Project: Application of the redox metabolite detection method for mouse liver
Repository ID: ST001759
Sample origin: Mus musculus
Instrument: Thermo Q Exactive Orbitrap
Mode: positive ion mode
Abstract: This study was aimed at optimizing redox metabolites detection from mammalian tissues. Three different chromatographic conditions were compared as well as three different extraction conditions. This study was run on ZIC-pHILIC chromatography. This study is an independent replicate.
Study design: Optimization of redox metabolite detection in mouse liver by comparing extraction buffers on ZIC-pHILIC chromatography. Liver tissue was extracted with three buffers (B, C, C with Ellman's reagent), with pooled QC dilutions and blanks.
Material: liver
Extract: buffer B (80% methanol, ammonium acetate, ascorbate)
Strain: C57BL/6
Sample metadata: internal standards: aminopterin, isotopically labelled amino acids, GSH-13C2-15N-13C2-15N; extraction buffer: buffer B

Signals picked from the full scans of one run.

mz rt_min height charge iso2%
74.096 0.07 7.6e7 - -
114.091 0.27 1.0e6 - -
74.094 0.32 3.4e5 - -
114.091 0.62 8.9e5 - -
74.096 0.67 3.9e7 1 -
130.159 0.89 3.3e6 - -
74.096 1.02 2.8e7 - -
130.159 1.05 3.6e6 - -
130.159 1.25 3.4e6 - -
74.096 1.35 2.3e7 - -
74.096 1.47 2.1e7 - -
139.123 1.50 3.2e5 - -
74.097 1.57 1.7e7 - -
385.273 1.72 6.9e5 1 -
339.289 1.72 6.4e5 1 -
884.542 1.72 3.7e5 1 50
627.533 1.75 3.4e6 1 14
904.589 1.75 3.2e6 1 19
836.542 1.75 1.9e6 1 -
812.543 1.75 1.8e6 1 19
887.563 1.75 1.3e6 1 24
577.518 1.75 7.9e5 1 -
784.511 1.75 6.4e5 1 -
89.616 1.75 5.0e5 - -
84.283 1.75 4.6e5 - -
625.518 1.75 4.1e5 1 -
859.531 1.75 3.8e5 1 -
337.273 1.75 3.5e5 - -
86.950 1.75 3.2e5 - -
603.534 1.75 3.1e5 - -
601.519 1.75 2.8e5 1 -
932.621 1.75 2.6e5 1 -
835.531 1.75 2.0e5 - -
834.526 1.75 1.9e5 - -
808.512 1.77 8.9e5 1 -
876.558 1.77 8.0e5 1 -
599.503 1.77 7.9e5 1 -
610.539 1.77 5.9e5 1 -
658.540 1.77 5.8e5 1 -
575.502 1.77 5.4e5 1 -
634.539 1.77 4.6e5 1 -
531.407 1.77 4.5e5 1 -
902.393 1.77 4.2e5 1 -
636.554 1.77 3.8e5 1 -
902.574 1.77 3.7e5 1 -
885.365 1.77 3.5e5 1 -
930.424 1.77 3.5e5 - -
638.571 1.77 3.0e5 1 -
852.556 1.77 2.4e5 1 -
662.570 1.77 2.3e5 - -
608.524 1.77 2.2e5 - -
749.531 1.77 2.2e5 1 -
764.520 1.80 8.1e6 1 -
740.521 1.80 3.5e6 1 28
766.534 1.80 3.0e6 1 -
790.535 1.80 2.1e6 1 -
792.551 1.80 1.7e6 1 -
854.567 1.80 5.9e5 1 -
762.506 1.80 5.9e5 1 -
610.183 1.80 3.4e5 - -
795.569 1.80 2.2e5 - -
686.570 1.80 2.2e5 - -
768.552 1.82 3.5e6 1 21
830.568 1.82 2.3e6 1 -
738.506 1.82 6.8e5 1 -
399.250 1.82 3.0e5 - -
860.612 1.82 2.9e5 1 -
87.285 1.82 2.7e5 - -
758.510 1.82 2.7e5 - -
125.000 1.82 2.7e5 - -
792.588 1.82 2.5e5 - -
714.505 1.82 2.4e5 1 -
84.946 1.82 2.3e5 - -
84.945 1.82 2.0e5 - -
806.568 1.85 6.7e7 1 30
832.583 1.85 8.6e6 1 -
804.552 1.85 3.8e6 1 -
89.618 1.85 2.2e6 - -
89.617 1.85 1.9e6 - -
86.950 1.85 1.6e6 - -
184.073 1.85 1.1e6 - -
716.521 1.85 1.1e6 1 20
89.728 1.85 9.6e5 - -
84.620 1.85 5.4e5 - -
87.398 1.85 4.9e5 - -
84.619 1.85 3.7e5 - -
838.628 1.85 3.6e5 1 -
724.527 1.85 3.3e5 - -
818.567 1.85 3.3e5 1 -
87.287 1.85 2.8e5 - -
89.840 1.85 2.6e5 - -
92.507 1.85 2.5e5 - -
86.726 1.85 2.4e5 - -
858.596 1.85 2.4e5 - -
798.597 1.85 2.3e5 - -
92.509 1.85 2.3e5 - -
684.201 1.85 2.3e5 1 46
92.731 1.85 2.0e5 - -
758.568 1.87 1.1e8 1 -
782.567 1.87 5.9e7 1 -
